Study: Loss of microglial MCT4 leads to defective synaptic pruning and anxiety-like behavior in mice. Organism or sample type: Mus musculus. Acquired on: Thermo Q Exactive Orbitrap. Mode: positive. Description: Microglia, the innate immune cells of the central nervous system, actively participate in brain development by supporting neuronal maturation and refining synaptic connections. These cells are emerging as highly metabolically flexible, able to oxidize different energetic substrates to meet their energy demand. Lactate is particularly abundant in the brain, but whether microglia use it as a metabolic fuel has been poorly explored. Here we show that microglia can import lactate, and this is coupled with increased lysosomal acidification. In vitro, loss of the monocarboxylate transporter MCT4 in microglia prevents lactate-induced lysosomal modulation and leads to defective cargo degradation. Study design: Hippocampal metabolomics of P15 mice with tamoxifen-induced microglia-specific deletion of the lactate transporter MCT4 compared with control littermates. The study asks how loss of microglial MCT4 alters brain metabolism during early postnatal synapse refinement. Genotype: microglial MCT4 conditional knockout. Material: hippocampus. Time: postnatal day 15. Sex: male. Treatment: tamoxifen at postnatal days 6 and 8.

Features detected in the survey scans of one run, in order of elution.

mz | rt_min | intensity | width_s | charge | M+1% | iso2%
316.983 | 0.65 | 2.4e5 | 3 | - | - | -
181.980 | 0.65 | 1.7e5 | 1 | - | - | -
141.139 | 0.65 | 1.1e5 | 2 | - | - | -
223.075 | 0.65 | 7.6e5 | 2 | - | - | -
288.992 | 0.65 | 7.5e5 | 2 | - | - | -
331.070 | 0.65 | 6.4e5 | 2 | - | - | -
310.974 | 0.65 | 6.2e5 | 2 | - | - | -
420.015 | 0.65 | 6.1e5 | 2 | - | - | -
152.014 | 0.65 | 5.4e5 | 3 | - | - | -
105.104 | 0.65 | 4.9e5 | 1 | - | - | -
288.095 | 0.65 | 4.6e5 | 2 | - | - | -
347.044 | 0.65 | 4.4e5 | 2 | - | - | -
360.005 | 0.65 | 3.9e5 | 2 | - | - | -
304.997 | 0.65 | 3.9e5 | 3 | - | - | -
295.001 | 0.65 | 3.7e5 | 3 | - | - | -
325.092 | 0.65 | 3.2e5 | 2 | - | - | -
664.066 | 0.65 | 2.6e5 | 1 | - | - | -
489.114 | 0.65 | 2.3e5 | 2 | - | - | -
344.033 | 0.65 | 1.9e5 | 2 | - | - | -
485.020 | 0.65 | 1.8e5 | 3 | - | - | -
509.089 | 0.66 | 7.9e5 | 2 | - | - | -
376.051 | 0.66 | 7.3e5 | 2 | - | - | -
664.035 | 0.66 | 7.1e5 | 1 | - | - | -
80.050 | 0.66 | 7.1e5 | 1 | - | - | -
304.956 | 0.66 | 7.0e5 | 2 | - | - | -
74.024 | 0.66 | 6.7e5 | 4 | - | - | -
123.515 | 0.66 | 6.7e5 | 3 | - | - | -
501.066 | 0.66 | 6.6e5 | 1 | - | - | -
294.129 | 0.66 | 6.2e5 | 1 | - | - | -
108.011 | 0.66 | 6.2e5 | 3 | - | - | -
272.091 | 0.66 | 6.1e5 | 1 | - | - | -
811.033 | 0.66 | 5.8e5 | 2 | - | - | -
642.085 | 0.66 | 5.5e5 | 1 | - | - | -
541.018 | 0.66 | 5.4e5 | 2 | - | - | -
561.004 | 0.66 | 5.2e5 | 2 | - | - | -
277.139 | 0.66 | 5.1e5 | 2 | - | - | -
345.983 | 0.66 | 5.1e5 | 2 | - | - | -
68.050 | 0.66 | 5.0e5 | 2 | - | - | -
775.074 | 0.66 | 5.0e5 | 1 | - | - | -
554.985 | 0.66 | 4.1e5 | 2 | - | - | -
330.010 | 0.66 | 4.0e5 | 2 | - | - | -
555.026 | 0.66 | 3.7e5 | 3 | - | - | -
125.000 | 0.66 | 3.6e5 | 3 | - | - | -
456.084 | 0.66 | 3.5e5 | 2 | - | - | -
283.045 | 0.66 | 3.5e5 | 3 | - | - | -
173.495 | 0.66 | 3.5e5 | 2 | - | - | -
112.007 | 0.66 | 3.1e5 | 3 | - | - | -
679.999 | 0.66 | 2.7e5 | 1 | - | - | -
132.520 | 0.66 | 7.1e5 | 3 | - | - | -
289.079 | 0.66 | 6.8e5 | 2 | - | - | -
279.048 | 0.66 | 6.6e5 | 2 | - | - | -
420.072 | 0.66 | 5.8e5 | 2 | - | - | -
539.108 | 0.66 | 4.8e5 | 1 | - | - | -
261.994 | 0.66 | 4.8e5 | 3 | - | - | -
545.087 | 0.66 | 4.7e5 | 2 | - | - | -
253.032 | 0.66 | 4.3e5 | 2 | - | - | -
103.058 | 0.66 | 4.1e5 | 2 | - | - | -
309.088 | 0.66 | 4.0e5 | 1 | - | - | -
789.082 | 0.66 | 3.3e5 | 1 | - | - | -
85.029 | 0.66 | 3.1e5 | 2 | - | - | -
117.066 | 0.66 | 2.3e5 | 2 | - | - | -
278.146 | 0.67 | 6.2e5 | 1 | - | - | -
276.119 | 0.67 | 5.3e5 | 1 | - | - | -
404.088 | 0.67 | 5.2e5 | 1 | - | - | -
452.009 | 0.67 | 5.2e5 | 2 | - | - | -
295.057 | 0.67 | 4.8e5 | 2 | - | - | -
127.022 | 0.67 | 4.6e5 | 2 | - | - | -
87.055 | 0.67 | 4.4e5 | 2 | - | - | -
146.081 | 0.67 | 4.2e5 | 2 | - | - | -
288.984 | 0.67 | 3.5e5 | 3 | - | - | -
207.998 | 0.67 | 3.5e5 | 3 | - | - | -
449.074 | 0.67 | 3.4e5 | 2 | - | - | -
193.033 | 0.67 | 2.5e5 | 3 | - | - | -
447.067 | 0.67 | 1.7e5 | 3 | - | - | -
445.975 | 0.67 | 1.7e5 | 3 | - | - | -
167.049 | 0.67 | 6.5e5 | 2 | - | - | -
115.050 | 0.67 | 6.2e5 | 1 | - | - | -
346.041 | 0.67 | 3.0e5 | 3 | - | - | -
223.006 | 0.67 | 3.0e5 | 3 | - | - | -
237.956 | 0.67 | 2.8e5 | 3 | - | - | -
243.074 | 0.67 | 2.5e5 | 6 | - | - | -
311.022 | 0.67 | 2.0e5 | 2 | - | - | -
427.095 | 0.67 | 1.3e5 | 3 | - | - | -
326.995 | 0.68 | 4.6e5 | 2 | - | - | -
457.167 | 0.68 | 3.4e5 | 2 | - | - | -
256.944 | 0.68 | 1.9e5 | 3 | - | - | -
664.118 | 0.68 | 7.5e5 | 2 | - | - | -
140.507 | 0.68 | 7.1e5 | 3 | - | - | -
332.562 | 0.68 | 6.7e5 | 2 | - | - | -
292.103 | 0.68 | 5.4e5 | 2 | - | - | -
274.092 | 0.68 | 4.9e5 | 3 | - | - | -
204.996 | 0.68 | 4.7e5 | 4 | - | - | -
201.991 | 0.68 | 4.3e5 | 1 | - | - | -
236.972 | 0.68 | 2.1e5 | 3 | - | - | -
347.025 | 0.69 | 3.2e5 | 1 | - | - | -
229.118 | 0.69 | 2.6e5 | 1 | - | - | -
318.945 | 0.69 | 1.9e5 | 4 | - | - | -
121.012 | 0.69 | 1.8e5 | 3 | - | - | -
242.087 | 0.69 | 4.9e5 | 2 | - | - | -
695.134 | 0.69 | 4.6e5 | 1 | - | - | -
496.108 | 0.69 | 4.4e5 | 2 | - | - | -
222.012 | 0.69 | 4.2e5 | 1 | - | - | -
97.028 | 0.69 | 4.0e5 | 4 | - | - | -
148.067 | 0.69 | 3.7e5 | 2 | - | - | -
234.539 | 0.69 | 2.7e5 | 6 | - | - | -
151.938 | 0.69 | 2.1e5 | 3 | - | - | -
127.039 | 0.69 | 1.0e5 | 5 | - | - | -
95.013 | 0.70 | 7.7e5 | 1 | - | - | -
307.083 | 0.70 | 7.6e5 | 2 | 2 | 29 | -
282.120 | 0.70 | 7.4e5 | 1 | - | - | -
145.097 | 0.70 | 6.6e5 | 1 | - | - | -
217.130 | 0.70 | 6.5e5 | 1 | - | - | -
85.028 | 0.70 | 6.4e5 | 2 | - | - | -
196.013 | 0.70 | 6.0e5 | 1 | - | - | -
400.157 | 0.70 | 4.7e5 | 1 | - | - | -
265.085 | 0.70 | 4.5e5 | 1 | - | - | -
166.073 | 0.70 | 4.4e5 | 1 | - | - | -
231.098 | 0.70 | 4.3e5 | 2 | - | - | -
224.128 | 0.70 | 4.2e5 | 1 | - | - | -
449.110 | 0.70 | 4.1e5 | 1 | - | - | -
162.022 | 0.70 | 4.0e5 | 1 | - | - | -
174.088 | 0.70 | 3.9e5 | 2 | - | - | -
189.087 | 0.70 | 3.6e5 | 2 | - | - | -
119.036 | 0.70 | 3.5e5 | 1 | - | - | -
189.040 | 0.70 | 3.5e5 | 3 | - | - | -
290.134 | 0.70 | 3.2e5 | 2 | - | - | -
77.021 | 0.70 | 3.1e5 | 1 | - | - | -
193.068 | 0.70 | 2.9e5 | 1 | - | - | -
214.995 | 0.70 | 2.7e5 | 2 | - | - | -
261.144 | 0.70 | 2.6e5 | 1 | - | - | -
397.987 | 0.70 | 2.1e5 | 2 | - | - | -
236.030 | 0.70 | 1.5e5 | 2 | - | - | -
100.029 | 0.70 | 1.2e5 | 3 | - | - | -
143.030 | 0.70 | 1.1e5 | 2 | - | - | -
138.043 | 0.70 | 7.9e5 | 1 | - | - | -
119.049 | 0.70 | 7.7e5 | 1 | - | - | -
157.010 | 0.70 | 7.0e5 | 3 | - | - | -
147.044 | 0.70 | 6.6e5 | 1 | - | - | -
305.098 | 0.70 | 6.5e5 | 1 | - | - | -
245.077 | 0.70 | 6.3e5 | 1 | - | - | -
199.021 | 0.70 | 6.1e5 | 2 | - | - | -
76.021 | 0.70 | 6.0e5 | 1 | - | - | -
245.161 | 0.70 | 5.6e5 | 1 | - | - | -
233.113 | 0.70 | 5.4e5 | 1 | - | - | -
195.521 | 0.70 | 5.3e5 | 3 | - | - | -
153.041 | 0.70 | 5.0e5 | 2 | - | - | -
262.165 | 0.70 | 4.8e5 | 2 | - | - | -
261.539 | 0.70 | 4.2e5 | 1 | - | - | -
177.523 | 0.70 | 4.1e5 | 5 | - | - | -
362.011 | 0.70 | 3.9e5 | 3 | - | - | -
137.516 | 0.70 | 3.7e5 | 3 | - | - | -
175.002 | 0.70 | 3.6e5 | 2 | - | - | -
406.007 | 0.70 | 3.6e5 | 2 | - | - | -
390.034 | 0.70 | 3.6e5 | 2 | - | - | -
256.102 | 0.70 | 3.2e5 | 2 | - | - | -
487.025 | 0.70 | 3.1e5 | 2 | - | - | -
354.989 | 0.70 | 3.1e5 | 3 | - | - | -
405.023 | 0.70 | 2.8e5 | 3 | - | - | -
277.032 | 0.70 | 2.7e5 | 2 | - | - | -
144.102 | 0.70 | 2.6e5 | 2 | - | - | -
459.987 | 0.70 | 2.5e5 | 3 | - | - | -
163.054 | 0.70 | 2.4e5 | 1 | - | - | -
373.086 | 0.70 | 2.4e5 | 3 | - | - | -
369.962 | 0.70 | 2.3e5 | 3 | - | - | -
166.015 | 0.70 | 2.3e5 | 2 | - | - | -
267.059 | 0.70 | 2.1e5 | 1 | - | - | -
211.069 | 0.70 | 2.1e5 | 2 | - | - | -
149.525 | 0.70 | 2.0e5 | 3 | - | - | -
236.977 | 0.70 | 1.9e5 | 2 | - | - | -
208.133 | 0.70 | 1.9e5 | 1 | - | - | -
213.123 | 0.70 | 1.9e5 | 1 | - | - | -
224.077 | 0.70 | 1.7e5 | 3 | - | - | -
323.052 | 0.70 | 1.6e5 | 1 | - | - | -
524.102 | 0.70 | 1.4e5 | 3 | - | - | -
110.522 | 0.71 | 7.3e5 | 3 | - | - | -
153.066 | 0.71 | 2.6e5 | 2 | - | - | -
389.050 | 0.71 | 2.2e5 | 3 | - | - | -
190.071 | 0.71 | 1.6e5 | 2 | - | - | -
212.053 | 0.71 | 1.0e5 | 4 | - | - | -
153.139 | 0.71 | 7.6e5 | 3 | - | - | -
235.993 | 0.71 | 3.9e5 | 3 | - | - | -
260.992 | 0.72 | 3.8e5 | 3 | - | - | -
253.008 | 0.72 | 3.5e5 | 4 | - | - | -
221.004 | 0.72 | 2.4e5 | 3 | - | - | -
367.150 | 0.72 | 2.3e5 | 2 | - | - | -
113.000 | 0.72 | 2.2e5 | 4 | - | - | -
284.134 | 0.72 | 2.1e5 | 3 | - | - | -
352.055 | 0.72 | 1.8e5 | 4 | - | - | -
243.027 | 0.72 | 1.7e5 | 5 | - | - | -
148.067 | 0.72 | 1.6e5 | 2 | - | - | -
220.019 | 0.73 | 7.2e5 | 4 | - | - | -
213.983 | 0.73 | 6.9e5 | 2 | - | - | -
88.076 | 0.73 | 6.1e5 | 10 | - | - | -
265.951 | 0.73 | 4.5e5 | 3 | - | - | -
283.019 | 0.73 | 4.4e5 | 4 | - | - | -
171.149 | 0.73 | 4.1e5 | 72 | - | - | -
229.907 | 0.73 | 2.9e5 | 2 | - | - | -
163.956 | 0.73 | 2.7e5 | 2 | - | - | -
306.978 | 0.73 | 2.4e5 | 3 | - | - | -
215.980 | 0.73 | 2.3e5 | 2 | - | - | -
156.984 | 0.73 | 1.9e5 | 2 | - | - | -
368.978 | 0.73 | 1.7e5 | 4 | - | - | -
75.064 | 0.73 | 1.6e5 | 3 | - | - | -
120.966 | 0.73 | 1.5e5 | 4 | - | - | -
171.006 | 0.73 | 1.4e5 | 4 | - | - | -
133.927 | 0.73 | 1.4e5 | 3 | - | - | -
267.948 | 0.73 | 1.4e5 | 3 | - | - | -
223.964 | 0.73 | 1.3e5 | 7 | - | - | -
302.018 | 0.73 | 1.3e5 | 2 | - | - | -
80.948 | 0.73 | 1.3e5 | 2 | - | - | -
301.996 | 0.73 | 1.1e5 | 4 | - | - | -
139.503 | 0.73 | 1.1e5 | 4 | - | - | -
370.994 | 0.73 | 1.0e5 | 3 | - | - | -
112.007 | 0.73 | 2.5e5 | 4 | - | - | -
170.961 | 0.73 | 2.3e5 | 2 | - | - | -
239.936 | 0.73 | 2.1e5 | 17 | - | - | -
106.023 | 0.73 | 1.8e5 | 2 | - | - | -
236.972 | 0.73 | 1.3e5 | 3 | - | - | -
122.974 | 0.73 | 1.2e5 | 7 | - | - | -
140.523 | 0.73 | 1.2e5 | 3 | - | - | -
131.517 | 0.73 | 9.8e4 | 4 | - | - | -
327.952 | 0.74 | 3.9e5 | 5 | - | - | -
158.013 | 0.74 | 3.8e5 | 5 | - | - | -
177.958 | 0.74 | 3.5e5 | 47 | - | - | -
142.948 | 0.74 | 2.9e5 | 5 | - | - | -
130.018 | 0.74 | 2.5e5 | 5 | - | - | -
160.006 | 0.74 | 2.5e5 | 4 | - | - | -
291.907 | 0.74 | 2.4e5 | 7 | - | - | -
90.009 | 0.74 | 2.3e5 | 4 | - | - | -
242.525 | 0.74 | 2.2e5 | 4 | - | - | -
209.984 | 0.74 | 1.9e5 | 5 | - | - | -
208.039 | 0.74 | 1.7e5 | 4 | - | - | -
153.034 | 0.74 | 1.6e5 | 3 | - | - | -
296.056 | 0.74 | 1.3e5 | 4 | - | - | -
332.934 | 0.74 | 1.3e5 | 4 | - | - | -
154.997 | 0.74 | 1.3e5 | 3 | - | - | -
155.974 | 0.74 | 1.3e5 | 24 | - | - | -
349.934 | 0.74 | 1.1e5 | 3 | - | - | -
177.534 | 0.74 | 1.1e5 | 5 | - | - | -
212.043 | 0.74 | 9.9e4 | 4 | - | - | -
118.979 | 0.74 | 9.7e4 | 4 | - | - | -
166.026 | 0.74 | 9.5e4 | 4 | - | - | -
190.029 | 0.74 | 8.0e4 | 4 | - | - | -
182.994 | 0.74 | 6.8e4 | 5 | - | - | -
419.989 | 0.74 | 6.7e4 | 5 | - | - | -
140.996 | 0.74 | 1.3e5 | 8 | - | - | -
95.031 | 0.75 | 1.7e5 | 5 | - | - | -
93.034 | 0.75 | 9.4e4 | 3 | - | - | -
86.026 | 0.75 | 4.9e5 | 7 | - | - | -
202.485 | 0.75 | 9.1e4 | 4 | - | - | -
178.991 | 0.75 | 6.2e4 | 5 | - | - | -
173.985 | 0.76 | 7.3e5 | 6 | - | - | -
134.040 | 0.76 | 6.0e5 | 6 | - | - | -
106.539 | 0.76 | 3.1e5 | 7 | - | - | -
225.956 | 0.76 | 2.1e5 | 4 | - | - | -
97.969 | 0.76 | 2.1e5 | 9 | - | - | -
232.961 | 0.76 | 1.7e5 | 9 | - | - | -
110.016 | 0.76 | 1.5e5 | 4 | - | - | -
214.026 | 0.76 | 1.3e5 | 4 | - | - | -
210.471 | 0.76 | 1.2e5 | 3 | - | - | -
180.045 | 0.76 | 9.1e4 | 1 | - | - | -
136.990 | 0.76 | 8.2e4 | 4 | - | - | -
500.951 | 0.76 | 8.2e4 | 7 | - | - | -
189.958 | 0.76 | 7.2e4 | 4 | - | - | -
187.058 | 0.76 | 7.2e4 | 2 | - | - | -
137.000 | 0.76 | 6.8e4 | 3 | - | - | -
98.036 | 0.76 | 6.5e4 | 2 | - | - | -
355.983 | 0.76 | 5.4e4 | 2 | - | - | -
484.978 | 0.76 | 5.3e4 | 4 | - | - | -
104.964 | 0.76 | 2.7e5 | 8 | - | - | -
182.029 | 0.76 | 1.9e5 | 7 | - | - | -
275.934 | 0.76 | 1.2e5 | 5 | - | - | -
154.984 | 0.76 | 1.1e5 | 10 | - | - | -
428.028 | 0.76 | 9.9e4 | 7 | - | - | -
236.957 | 0.76 | 8.3e4 | 15 | - | - | -
136.931 | 0.76 | 6.3e4 | 4 | - | - | -
214.518 | 0.77 | 1.5e5 | 12 | - | - | -
110.016 | 0.77 | 1.4e5 | 5 | - | - | -
154.985 | 0.77 | 9.0e4 | 2 | - | - | -
312.004 | 0.77 | 6.2e4 | 5 | - | - | -
164.991 | 0.77 | 5.5e4 | 2 | - | - | -
94.012 | 0.78 | 8.3e4 | 5 | - | - | -
393.018 | 0.78 | 6.4e4 | 3 | - | - | -
90.008 | 0.78 | 1.9e5 | 2 | - | - | -
351.059 | 0.79 | 8.5e4 | 7 | - | - | -
128.987 | 0.79 | 5.1e4 | 2 | - | - | -
229.975 | 0.79 | 3.8e5 | 9 | - | - | -
223.523 | 0.79 | 1.1e5 | 11 | - | - | -
372.040 | 0.79 | 7.5e4 | 8 | - | - | -
172.977 | 0.80 | 6.4e5 | 12 | - | - | -
222.504 | 0.80 | 2.9e5 | 11 | - | - | -
214.003 | 0.80 | 2.2e5 | 13 | - | - | -
288.942 | 0.80 | 1.4e5 | 11 | - | - | -
222.023 | 0.80 | 8.1e4 | 6 | - | - | -
95.044 | 0.80 | 8.0e4 | 7 | - | - | -
272.970 | 0.80 | 7.1e4 | 4 | - | - | -
98.016 | 0.80 | 6.6e4 | 3 | - | - | -
154.942 | 0.80 | 5.8e4 | 2 | - | - | -
146.994 | 0.80 | 5.0e4 | 2 | - | - | -
123.057 | 0.80 | 5.6e5 | 1 | - | - | -
444.000 | 0.80 | 2.2e5 | 9 | - | - | -
115.964 | 0.80 | 8.5e4 | 4 | - | - | -
243.017 | 0.81 | 1.0e5 | 8 | - | - | -
113.968 | 0.81 | 6.7e4 | 3 | - | - | -
115.979 | 0.81 | 5.0e4 | 18 | - | - | -
194.036 | 0.81 | 2.8e5 | 3 | - | - | -
173.523 | 0.81 | 2.0e5 | 2 | - | - | -
448.979 | 0.81 | 8.5e4 | 13 | - | - | -
613.160 | 0.81 | 8.5e4 | 3 | - | - | -
76.022 | 0.81 | 7.9e4 | 3 | - | - | -
102.038 | 0.81 | 5.9e4 | 2 | - | - | -
136.005 | 0.82 | 1.8e5 | 4 | - | - | -
182.528 | 0.82 | 1.7e5 | 2 | - | - | -
168.013 | 0.82 | 1.1e5 | 12 | - | - | -
123.062 | 0.82 | 9.9e4 | 4 | - | - | -
311.090 | 0.82 | 9.4e4 | 3 | - | - | -
656.139 | 0.82 | 8.5e4 | 3 | - | - | -
121.966 | 0.82 | 7.2e4 | 53 | - | - | -
261.047 | 0.82 | 6.8e4 | 2 | - | - | -
174.516 | 0.82 | 6.4e4 | 4 | - | - | -
116.510 | 0.82 | 6.3e4 | 5 | - | - | -
287.889 | 0.82 | 5.6e4 | 2 | - | - | -
137.525 | 0.82 | 1.1e5 | 4 | - | - | -
173.034 | 0.82 | 8.3e4 | 2 | - | - | -
346.048 | 0.82 | 8.0e4 | 3 | - | - | -
173.001 | 0.82 | 6.4e4 | 5 | - | - | -
203.519 | 0.82 | 6.1e4 | 2 | - | - | -
123.060 | 0.83 | 2.9e5 | 3 | - | - | -
230.009 | 0.83 | 1.6e5 | 11 | - | - | -
311.979 | 0.83 | 1.5e5 | 9 | - | - | -
218.024 | 0.83 | 1.3e5 | 4 | - | - | -
281.528 | 0.83 | 1.2e5 | 5 | - | - | -
274.972 | 0.83 | 1.0e5 | 4 | - | - | -
174.024 | 0.83 | 9.1e4 | 2 | - | - | -
175.002 | 0.83 | 8.5e4 | 6 | - | - | -
104.053 | 0.83 | 7.9e4 | 2 | - | - | -
562.050 | 0.83 | 7.4e4 | 3 | - | - | -
124.039 | 0.83 | 6.7e4 | 35 | - | - | -
228.991 | 0.83 | 5.6e4 | 6 | - | - | -
195.029 | 0.84 | 7.4e5 | 2 | 2 | 12 | -
255.029 | 0.84 | 7.1e5 | 4 | 1 | 11 | -
405.023 | 0.84 | 6.2e5 | 2 | 1 | 18 | -
213.018 | 0.84 | 5.3e5 | 3 | - | - | -
133.032 | 0.84 | 4.3e5 | 3 | - | - | -
123.060 | 0.84 | 3.5e5 | 9 | - | - | -
389.050 | 0.84 | 3.5e5 | 2 | - | - | -
203.996 | 0.84 | 3.3e5 | 4 | - | - | -
373.086 | 0.84 | 3.2e5 | 2 | - | - | -
246.019 | 0.84 | 1.7e5 | 4 | - | - | -
524.102 | 0.84 | 1.5e5 | 3 | - | - | -
199.017 | 0.84 | 1.5e5 | 3 | - | - | -
220.507 | 0.84 | 1.5e5 | 3 | - | - | -
242.502 | 0.84 | 1.4e5 | 2 | - | - | -
297.962 | 0.84 | 1.4e5 | 4 | - | - | -
254.045 | 0.84 | 1.4e5 | 4 | - | - | -
353.006 | 0.84 | 1.3e5 | 4 | - | - | -
275.981 | 0.84 | 1.2e5 | 3 | - | - | -
269.006 | 0.84 | 1.2e5 | 4 | - | - | -
181.006 | 0.84 | 1.2e5 | 2 | - | - | -
176.048 | 0.84 | 1.1e5 | 2 | - | - | -
190.003 | 0.84 | 1.1e5 | 4 | - | - | -
578.022 | 0.84 | 1.1e5 | 3 | - | - | -
395.067 | 0.84 | 1.0e5 | 1 | - | - | -
487.027 | 0.84 | 9.8e4 | 2 | - | - | -
304.034 | 0.84 | 9.8e4 | 3 | - | - | -
231.029 | 0.84 | 9.7e4 | 5 | - | - | -
427.005 | 0.84 | 8.6e4 | 1 | - | - | -
182.977 | 0.84 | 8.0e4 | 11 | - | - | -
312.027 | 0.84 | 7.8e4 | 4 | - | - | -
289.034 | 0.84 | 7.6e4 | 3 | - | - | -
560.079 | 0.84 | 7.0e4 | 15 | - | - | -
125.516 | 0.84 | 6.8e4 | 3 | - | - | -
109.101 | 0.84 | 6.7e4 | 58 | - | - | -
301.034 | 0.84 | 6.1e4 | 4 | - | - | -
209.000 | 0.84 | 5.8e4 | 2 | - | - | -
205.996 | 0.84 | 4.6e4 | 2 | - | - | -
115.029 | 0.84 | 6.8e5 | 3 | - | - | -
185.985 | 0.84 | 5.0e5 | 5 | - | - | -
135.003 | 0.84 | 4.9e5 | 4 | - | - | -
211.039 | 0.84 | 4.3e5 | 3 | - | - | -
215.016 | 0.84 | 2.9e5 | 10 | - | - | -
170.013 | 0.84 | 2.3e5 | 4 | - | - | -
225.016 | 0.84 | 2.2e5 | 4 | - | - | -
320.007 | 0.84 | 2.2e5 | 2 | - | - | -
216.018 | 0.84 | 2.1e5 | 5 | - | - | -
153.041 | 0.84 | 1.9e5 | 2 | - | - | -
152.521 | 0.84 | 1.9e5 | 2 | - | - | -
174.992 | 0.84 | 1.8e5 | 3 | - | - | -
149.033 | 0.84 | 1.7e5 | 3 | - | - | -
188.023 | 0.84 | 1.5e5 | 5 | - | - | -
152.002 | 0.84 | 1.5e5 | 4 | - | - | -
123.052 | 0.84 | 1.4e5 | 5 | - | - | -
290.045 | 0.84 | 1.4e5 | 2 | - | - | -
205.029 | 0.84 | 1.3e5 | 3 | - | - | -
283.962 | 0.84 | 1.2e5 | 8 | - | - | -
174.034 | 0.84 | 1.2e5 | 9 | - | - | -
318.999 | 0.84 | 1.2e5 | 2 | - | - | -
260.008 | 0.84 | 1.2e5 | 4 | - | - | -
156.518 | 0.84 | 1.2e5 | 4 | - | - | -
190.964 | 0.84 | 1.1e5 | 2 | - | - | -
